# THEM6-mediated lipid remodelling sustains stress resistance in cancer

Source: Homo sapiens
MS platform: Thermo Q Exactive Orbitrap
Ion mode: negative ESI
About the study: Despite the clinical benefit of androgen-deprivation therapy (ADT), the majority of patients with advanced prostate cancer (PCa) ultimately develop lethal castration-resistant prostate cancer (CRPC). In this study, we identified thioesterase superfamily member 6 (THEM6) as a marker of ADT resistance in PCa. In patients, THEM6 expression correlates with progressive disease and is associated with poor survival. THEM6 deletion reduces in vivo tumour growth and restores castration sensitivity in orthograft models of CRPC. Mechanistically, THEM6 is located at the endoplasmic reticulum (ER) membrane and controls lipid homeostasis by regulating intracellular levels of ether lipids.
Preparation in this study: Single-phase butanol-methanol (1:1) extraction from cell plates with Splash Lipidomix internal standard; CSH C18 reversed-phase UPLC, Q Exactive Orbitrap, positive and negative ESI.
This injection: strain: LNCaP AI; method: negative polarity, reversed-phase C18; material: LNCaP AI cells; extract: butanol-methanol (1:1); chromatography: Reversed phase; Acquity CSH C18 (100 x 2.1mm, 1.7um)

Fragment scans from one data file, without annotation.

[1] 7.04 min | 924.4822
78.9586, 30 / 96.9697, 100 / 154.0625, 5 / 176.9357, 24 / 184.1518, 6 / 194.9472, 9 / 351.2402, 7 / 411.9719, 6 / 532.1319, 7 / 536.5685, 6 / 856.8464, 7

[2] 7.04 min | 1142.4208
96.9696, 45 / 145.0059, 11 / 194.9474, 15 / 198.9181, 53 / 216.9283, 100 / 265.3328, 11 / 330.2065, 11 / 767.9863, 12

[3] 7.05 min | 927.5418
96.9692, 66 / 171.0066, 100 / 202.7879, 59 / 465.1376, 67 / 470.7748, 60 / 823.5775, 80

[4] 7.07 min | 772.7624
96.9699, 16 / 279.2324, 71 / 280.2367, 62 / 281.2483, 100 / 282.2528, 25 / 331.8707, 13 / 381.2077, 13 / 424.7963, 28 / 442.8055, 65 / 460.8166, 52 / 478.7260, 13 / 478.8319, 23 / 507.8989, 15 / 537.1948, 13 / 540.7073, 12 / 540.7884, 15 / 622.0630, 15 / 630.6451, 15

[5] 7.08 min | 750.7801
65.0587, 9 / 78.1131, 9 / 87.9875, 11 / 96.9696, 22 / 184.0876, 11 / 194.9453, 11 / 216.9281, 20 / 251.7988, 11 / 318.8764, 18 / 402.8137, 21 / 420.8247, 43 / 438.8336, 18 / 456.8479, 100 / 651.9659, 11

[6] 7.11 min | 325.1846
57.9360, 1 / 183.0121, 2 / 292.9466, 1 / 325.1846, 100

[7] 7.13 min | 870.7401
70.0991, 38 / 73.8949, 39 / 75.8993, 41 / 84.9738, 46 / 289.8560, 51 / 460.8175, 100 / 539.9700, 58 / 616.2921, 62

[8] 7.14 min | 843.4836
62.0133, 7 / 80.0623, 8 / 94.0803, 9 / 96.9599, 9 / 253.2180, 61 / 279.2320, 12 / 281.2491, 100 / 745.5064, 47

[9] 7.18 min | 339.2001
73.0561, 2 / 83.0039, 2 / 96.9696, 3 / 172.0560, 3 / 339.1999, 100

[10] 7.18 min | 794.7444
96.9694, 100 / 152.9957, 55 / 193.8290, 48 / 344.8027, 59 / 526.7437, 70 / 544.7521, 68 / 589.3494, 58

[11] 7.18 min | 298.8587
182.8640, 100 / 213.1933, 92 / 248.0114, 87 / 258.7982, 85

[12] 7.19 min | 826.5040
60.9123, 4 / 78.9586, 31 / 96.9695, 100 / 155.0285, 6 / 160.0542, 5 / 181.9579, 5 / 294.1081, 6 / 415.1898, 6 / 433.9175, 5 / 629.0738, 6

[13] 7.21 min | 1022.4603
78.9586, 54 / 94.9110, 12 / 96.9698, 100 / 194.9456, 25 / 698.6277, 12 / 806.5446, 14 / 958.3574, 15

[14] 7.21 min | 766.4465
72.0645, 3 / 78.9589, 3 / 96.9693, 4 / 119.0950, 2 / 214.0985, 3 / 305.2140, 5 / 305.2489, 100 / 333.2675, 2 / 380.2215, 8 / 436.7897, 4 / 668.4667, 22 / 679.0156, 3

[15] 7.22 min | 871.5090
79.9092, 2 / 87.8715, 3 / 96.9600, 14 / 152.9965, 3 / 204.1531, 2 / 241.0131, 4 / 281.2489, 100 / 420.4393, 3 / 432.4710, 3 / 576.8080, 3 / 773.5339, 21

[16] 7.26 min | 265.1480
71.0625, 1 / 96.9601, 27 / 265.1481, 100

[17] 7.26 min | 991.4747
68.9156, 3 / 86.9398, 3 / 99.9023, 3 / 200.1545, 3 / 237.8819, 4 / 281.2485, 100 / 325.7100, 3 / 773.5356, 34

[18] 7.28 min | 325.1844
183.0120, 3 / 325.1844, 100

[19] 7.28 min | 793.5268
72.0438, 11 / 241.0106, 15 / 253.2173, 100 / 261.9749, 13 / 377.2453, 56 / 450.4365, 16 / 533.4203, 15 / 765.3605, 16 / 793.5330, 77

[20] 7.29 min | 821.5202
67.9096, 18 / 92.0621, 20 / 102.1031, 22 / 152.9948, 59 / 184.8347, 22 / 269.2463, 26 / 305.2492, 24 / 497.6701, 23 / 742.9956, 25 / 821.5182, 100

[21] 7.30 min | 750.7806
68.0580, 15 / 96.9697, 21 / 194.9467, 37 / 198.9164, 17 / 216.9281, 62 / 227.2028, 56 / 255.2343, 28 / 318.8777, 39 / 420.8250, 92 / 438.8355, 38 / 456.8481, 100 / 498.4724, 19 / 564.4688, 20

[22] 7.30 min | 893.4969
234.2902, 3 / 281.2197, 5 / 281.2488, 100 / 526.6240, 3 / 773.5329, 24 / 866.6819, 3

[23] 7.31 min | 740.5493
152.9959, 6 / 171.0070, 3 / 241.2173, 42 / 288.2926, 100 / 289.2958, 4 / 469.2578, 3 / 740.5490, 25

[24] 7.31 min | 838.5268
96.9601, 9 / 97.0753, 2 / 152.9955, 8 / 171.0066, 3 / 241.2178, 38 / 288.2612, 4 / 288.2931, 100 / 740.5504, 56 / 741.5497, 3

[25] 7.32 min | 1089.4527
266.2120, 5 / 281.2486, 100 / 307.7014, 5 / 309.3115, 5 / 347.3042, 5 / 423.7870, 5 / 531.6715, 5 / 751.9873, 5 / 773.5382, 47

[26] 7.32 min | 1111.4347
96.9125, 5 / 124.8669, 5 / 139.8712, 5 / 281.2490, 100 / 380.7996, 6 / 693.5541, 6 / 773.5369, 52 / 821.2406, 6 / 921.0376, 8

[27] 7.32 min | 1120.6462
78.9588, 38 / 87.9104, 5 / 96.9696, 100 / 152.0021, 4 / 615.4514, 5 / 625.3693, 5 / 1028.7944, 5 / 1120.6392, 8

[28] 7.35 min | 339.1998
52.6180, 2 / 56.5304, 2 / 59.3227, 2 / 90.6474, 3 / 91.3159, 6 / 117.3009, 3 / 123.7990, 2 / 220.4718, 3 / 307.0427, 3 / 339.1999, 100

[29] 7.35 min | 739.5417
78.9588, 4 / 152.9961, 14 / 241.2176, 52 / 287.2867, 35 / 288.2928, 100 / 377.2100, 5 / 469.2566, 3 / 739.5446, 8

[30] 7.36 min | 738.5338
75.0313, 4 / 78.9587, 21 / 152.9960, 39 / 194.7816, 5 / 241.2175, 100 / 287.2860, 28 / 288.2925, 27 / 377.2089, 19 / 395.2195, 7 / 419.4910, 5 / 666.5103, 8
